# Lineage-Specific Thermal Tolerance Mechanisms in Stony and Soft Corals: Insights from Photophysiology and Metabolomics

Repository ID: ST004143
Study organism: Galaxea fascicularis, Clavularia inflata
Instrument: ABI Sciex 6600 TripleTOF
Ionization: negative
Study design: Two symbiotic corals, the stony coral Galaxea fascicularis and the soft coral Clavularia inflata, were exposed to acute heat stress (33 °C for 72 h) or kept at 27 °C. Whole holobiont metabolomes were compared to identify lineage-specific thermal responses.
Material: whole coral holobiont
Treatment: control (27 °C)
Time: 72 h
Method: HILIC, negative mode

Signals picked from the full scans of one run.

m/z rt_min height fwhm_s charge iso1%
671.370 5.21 3.3e3 4 1 30
513.338 5.21 3.0e3 4 - -
144.066 5.21 2.6e3 4 - -
503.246 5.21 2.5e3 6 - -
459.227 5.21 2.3e3 4 - -
442.228 5.21 2.3e3 5 - -
230.078 5.21 2.1e3 5 - -
517.263 5.21 2.0e3 7 - -
588.297 5.21 2.0e3 7 - -
432.207 5.21 2.0e3 5 - -
295.118 5.22 2.5e4 9 1 18
353.011 5.22 5.9e3 3 - -
396.125 5.22 5.2e3 4 1 15
361.171 5.22 2.1e3 4 - -
531.290 5.22 2.0e3 4 - -
203.067 5.22 1.9e3 4 - -
231.098 5.23 7.3e3 4 - -
402.198 5.23 6.2e3 4 1 16
485.244 5.23 3.2e3 3 1 41
558.286 5.23 1.9e3 6 - -
548.243 5.24 7.5e3 4 1 25
428.140 5.24 4.8e3 4 - -
406.999 5.24 4.2e3 4 - -
251.128 5.24 3.8e3 9 1 13
251.069 5.24 2.8e3 3 - -
344.182 5.24 2.2e3 4 - -
216.051 5.24 2.1e3 13 - -
491.136 5.25 1.0e4 3 1 18
429.136 5.25 7.2e3 6 - -
256.093 5.25 6.5e3 3 - -
430.229 5.25 4.0e3 5 1 15
172.958 5.25 2.2e3 5 - -
319.990 5.26 2.6e3 3 - -
437.071 5.26 2.2e3 6 - -
462.090 5.28 5.0e3 4 1 11
194.905 5.28 4.2e3 4 - -
154.947 5.28 2.0e3 5 - -
415.119 5.29 1.5e4 3 1 16
629.351 5.29 3.3e3 4 - -
339.903 5.29 2.8e3 28 - -
344.007 5.30 8.6e3 3 1 27
374.203 5.30 7.7e3 4 - -
337.905 5.30 6.2e3 30 - -
307.077 5.30 4.0e3 2 - -
597.211 5.31 2.3e4 2 1 25
742.408 5.31 1.3e4 3 1 32
348.055 5.31 1.2e4 3 1 15
200.092 5.31 1.1e4 3 - -
511.151 5.31 1.1e4 2 - -
182.081 5.31 8.4e3 3 - -
569.249 5.31 8.3e3 5 1 26
167.058 5.31 6.8e3 3 - -
168.066 5.31 6.7e3 3 - -
587.277 5.31 5.5e3 4 - -
326.076 5.31 5.1e3 2 - -
243.313 5.31 4.8e3 4 - -
270.078 5.31 4.0e3 4 - -
641.350 5.31 3.5e3 3 - -
266.062 5.31 3.4e3 2 - -
642.357 5.31 2.4e3 4 - -
347.058 5.31 2.3e3 3 - -
683.281 5.31 2.2e3 5 - -
620.272 5.31 2.2e3 3 - -
612.231 5.31 2.1e3 2 - -
235.082 5.31 2.1e3 5 - -
185.068 5.31 1.9e3 3 - -
150.055 5.32 3.3e4 3 1 8
226.071 5.32 1.9e4 3 1 9
527.125 5.32 4.8e3 2 - -
282.037 5.32 2.5e3 3 - -
615.306 5.33 5.9e3 2 - -
396.125 5.33 4.1e3 4 - -
211.029 5.34 7.1e3 14 - -
683.441 5.34 6.5e3 3 1 33
419.062 5.34 4.2e3 2 - -
854.403 5.34 3.2e3 3 - -
205.082 5.34 3.1e3 2 - -
927.481 5.34 2.3e3 4 - -
480.117 5.35 2.3e3 3 - -
246.062 5.36 3.1e3 3 - -
254.864 5.37 2.3e3 3 - -
242.076 5.38 1.9e3 3 - -
183.124 5.39 4.9e3 9 1 8
214.928 5.39 2.1e3 15 - -
270.156 5.40 3.0e3 6 - -
141.066 5.42 3.2e3 4 - -
650.595 5.42 1.9e3 8 - -
254.889 5.43 8.9e3 7 - -
158.970 5.44 2.0e4 8 1 5
179.055 5.44 7.7e3 4 - -
354.922 5.44 5.3e3 3 - -
836.609 5.44 2.6e3 6 - -
300.859 5.44 2.6e3 9 - -
788.749 5.44 2.1e3 4 - -
684.732 5.44 2.0e3 6 - -
256.990 5.44 1.9e3 8 - -
392.878 5.45 3.8e4 6 1 9
394.866 5.45 2.7e4 6 1 10
310.933 5.45 2.3e4 5 1 7
408.910 5.45 1.9e4 5 1 9
